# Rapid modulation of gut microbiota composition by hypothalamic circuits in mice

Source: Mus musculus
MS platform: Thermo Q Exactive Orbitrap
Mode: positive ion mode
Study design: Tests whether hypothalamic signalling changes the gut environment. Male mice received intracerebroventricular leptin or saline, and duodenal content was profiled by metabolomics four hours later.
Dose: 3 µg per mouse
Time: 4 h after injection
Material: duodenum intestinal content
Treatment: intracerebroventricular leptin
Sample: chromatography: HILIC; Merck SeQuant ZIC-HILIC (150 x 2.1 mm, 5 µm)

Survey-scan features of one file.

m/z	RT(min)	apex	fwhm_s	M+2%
79.990	0.10	3.0e5	9	-
114.062	0.10	5.0e4	35	-
105.042	0.16	1.1e6	43	-
476.306	0.16	1.2e5	49	-
226.118	0.16	7.8e4	83	-
176.113	0.16	6.8e4	51	-
156.072	0.16	6.5e4	49	-
203.139	0.16	4.3e4	51	-
81.042	0.21	9.1e4	79	-
62.060	0.32	3.1e5	46	-
758.569	0.32	6.4e4	43	-
138.049	0.32	6.1e4	65	-
223.988	0.32	5.6e4	42	-
114.063	0.37	6.3e4	20	-
162.112	0.48	4.8e4	49	-
84.081	0.53	1.6e6	45	-
72.081	0.53	7.8e5	39	-
122.096	0.53	6.5e5	36	-
79.990	0.53	4.5e5	36	-
96.064	0.53	4.0e5	45	-
60.081	0.53	3.6e5	23	-
61.040	0.53	3.0e5	51	-
344.227	0.53	2.3e5	49	-
217.104	0.53	8.0e4	43	-
212.095	0.53	6.9e4	39	-
282.279	0.53	6.7e4	83	-
95.063	0.53	5.4e4	23	-
744.554	0.53	5.1e4	39	-
139.915	0.53	5.1e4	42	-
768.553	0.53	5.0e4	39	-
109.072	0.53	4.3e4	49	-
60.045	0.59	3.7e5	48	-
227.125	0.59	2.0e5	42	-
96.057	0.59	5.6e4	39	-
81.064	0.59	4.5e4	51	-
114.070	0.64	5.7e4	37	-
146.980	0.70	1.2e6	33	-
108.068	0.70	5.6e5	39	-
81.046	0.70	2.1e5	26	-
432.280	0.70	1.6e5	49	-
123.100	0.70	5.9e4	16	-
182.081	0.70	5.1e4	59	-
92.037	0.70	4.3e4	51	-
228.196	0.92	1.6e6	14	-
369.351	0.92	1.6e6	14	-
244.191	0.92	1.4e6	17	-
372.310	0.92	5.1e5	10	-
355.284	0.92	2.4e5	20	-
377.324	0.92	9.1e4	102	-
207.159	0.98	1.7e6	20	-
180.102	0.98	9.8e5	14	-
171.149	0.98	6.5e5	17	-
210.112	0.98	5.6e5	20	-
337.237	0.98	4.9e5	17	-
355.248	0.98	4.1e5	27	-
139.112	0.98	3.7e5	10	-
168.102	0.98	3.5e5	10	-
324.289	0.98	3.2e5	17	-
239.164	0.98	2.7e5	14	-
335.221	0.98	2.5e5	17	-
300.289	0.98	2.4e5	20	-
102.055	0.98	2.3e5	24	-
143.107	0.98	2.2e5	17	-
179.064	0.98	2.0e5	92	-
251.185	0.98	1.7e5	20	-
370.258	0.98	1.6e5	24	-
223.169	0.98	1.5e5	20	-
83.049	0.98	1.2e5	20	-
326.305	0.98	1.2e5	20	-
60.045	1.03	8.1e5	17	-
372.249	1.03	6.3e5	10	-
291.170	1.03	5.7e5	10	-
273.180	1.03	5.4e5	10	-
360.195	1.03	4.4e5	10	-
424.304	1.03	2.2e5	17	-
229.154	1.03	1.7e5	14	-
220.133	1.03	1.6e5	14	-
480.278	1.03	1.3e5	14	-
186.149	1.03	1.1e5	20	-
173.092	1.03	1.1e5	63	-
210.149	1.09	1.6e6	20	-
427.291	1.09	1.5e6	10	-
342.238	1.09	1.4e6	10	-
501.307	1.09	1.3e6	14	-
219.080	1.09	9.1e5	17	-
385.244	1.09	7.9e5	13	-
413.275	1.09	6.2e5	10	-
314.207	1.09	5.0e5	13	-
399.260	1.09	4.4e5	10	-
469.302	1.09	4.3e5	10	-
277.154	1.09	3.3e5	14	-
358.233	1.09	3.2e5	14	-
344.217	1.09	3.0e5	10	-
453.307	1.09	2.8e5	10	-
300.201	1.09	2.6e5	30	-
300.191	1.09	2.3e5	13	-
439.291	1.09	2.2e5	10	-
498.328	1.09	2.2e5	10	-
208.133	1.09	1.8e5	27	-
520.330	1.09	1.4e5	20	-
181.133	1.09	1.2e5	24	-
201.123	1.15	1.9e6	13	-
192.138	1.15	7.1e5	20	-
151.096	1.15	5.8e5	36	-
144.102	1.15	5.6e5	13	-
307.165	1.15	4.9e5	13	-
168.123	1.15	4.8e5	36	-
136.112	1.15	3.7e5	10	-
348.191	1.15	3.0e5	10	-
286.176	1.15	2.0e5	13	-
153.103	1.15	1.5e5	13	-
415.255	1.15	1.3e5	13	-
591.317	1.15	1.1e5	20	-
528.338	1.15	1.1e5	13	-
150.128	1.15	4.8e4	13	-
144.982	1.20	1.3e6	30	-
217.118	1.20	4.4e5	13	-
112.076	1.20	3.5e5	27	-
124.076	1.20	2.7e5	20	-
150.091	1.20	1.4e5	27	-
166.123	1.20	1.2e5	13	-
128.070	1.20	1.2e5	56	-
156.102	1.20	8.6e4	23	-
221.103	1.20	8.1e4	13	-
117.074	1.20	7.2e4	20	-
226.165	1.20	6.4e4	34	-
88.039	1.26	9.0e5	23	-
533.326	1.26	8.9e5	17	-
390.284	1.26	3.5e5	13	-
71.060	1.26	3.2e5	10	-
146.096	1.26	3.0e5	10	-
174.128	1.26	2.3e5	23	-
128.107	1.26	2.2e5	13	-
268.190	1.26	1.5e5	13	-
172.133	1.26	1.5e5	24	-
158.118	1.26	1.4e5	17	-
170.117	1.26	1.4e5	40	-
111.092	1.26	1.0e5	17	-
108.081	1.26	9.9e4	13	-
111.055	1.26	7.3e4	176	-
267.171	1.26	6.1e4	20	-
100.039	1.26	5.7e4	17	-
131.118	1.26	4.5e4	17	-
388.226	1.32	1.7e6	20	-
158.096	1.32	6.7e5	13	-
180.102	1.32	5.7e5	13	-
285.217	1.32	4.8e5	13	-
228.159	1.32	4.5e5	13	-
60.081	1.32	4.1e5	134	-
227.139	1.32	4.0e5	27	-
62.060	1.32	3.5e5	23	-
303.169	1.32	3.4e5	23	-
114.091	1.32	3.1e5	20	-
196.133	1.32	2.8e5	13	-
389.253	1.32	1.5e5	13	-
516.298	1.32	1.3e5	23	-
214.144	1.32	1.0e5	24	-
294.227	1.32	8.5e4	106	-
159.124	1.32	5.8e4	20	-
152.082	1.32	5.5e4	17	-
209.138	1.32	5.4e4	20	-
123.100	1.32	5.3e4	20	-
167.081	1.32	5.3e4	20	-
116.071	1.37	1.4e6	134	-
244.154	1.37	1.3e6	13	-
256.154	1.37	1.0e6	13	-
230.138	1.37	8.2e5	20	-
174.112	1.37	7.2e5	13	-
88.076	1.37	4.0e5	30	-
305.186	1.37	3.8e5	23	-
129.066	1.37	3.7e5	20	-
268.154	1.37	3.4e5	20	-
105.042	1.37	3.4e5	16	-
144.081	1.37	3.0e5	16	-
79.990	1.37	2.2e5	20	-
483.353	1.37	1.9e5	13	-
284.149	1.37	1.8e5	10	-
339.252	1.37	1.8e5	10	-
129.102	1.37	1.5e5	23	-
188.128	1.37	1.5e5	30	-
182.081	1.37	1.1e5	42	-
502.498	1.37	6.8e4	96	-
157.097	1.37	5.7e4	20	-
222.149	1.37	5.4e4	20	-
81.025	1.37	5.4e4	57	-
130.159	1.42	1.7e6	101	-
212.149	1.42	1.6e6	16	-
140.107	1.42	1.6e6	10	-
563.265	1.42	1.2e6	20	-
346.179	1.42	9.7e5	10	-
64.016	1.42	3.9e5	16	-
160.097	1.42	3.6e5	26	-
134.081	1.42	6.3e4	20	-
245.149	1.48	2.0e6	13	-
318.148	1.48	1.9e6	10	-
256.175	1.48	1.6e6	13	-
360.195	1.48	1.5e6	10	-
239.148	1.48	1.4e6	16	-
424.305	1.48	8.4e5	13	-
455.323	1.48	7.9e5	10	-
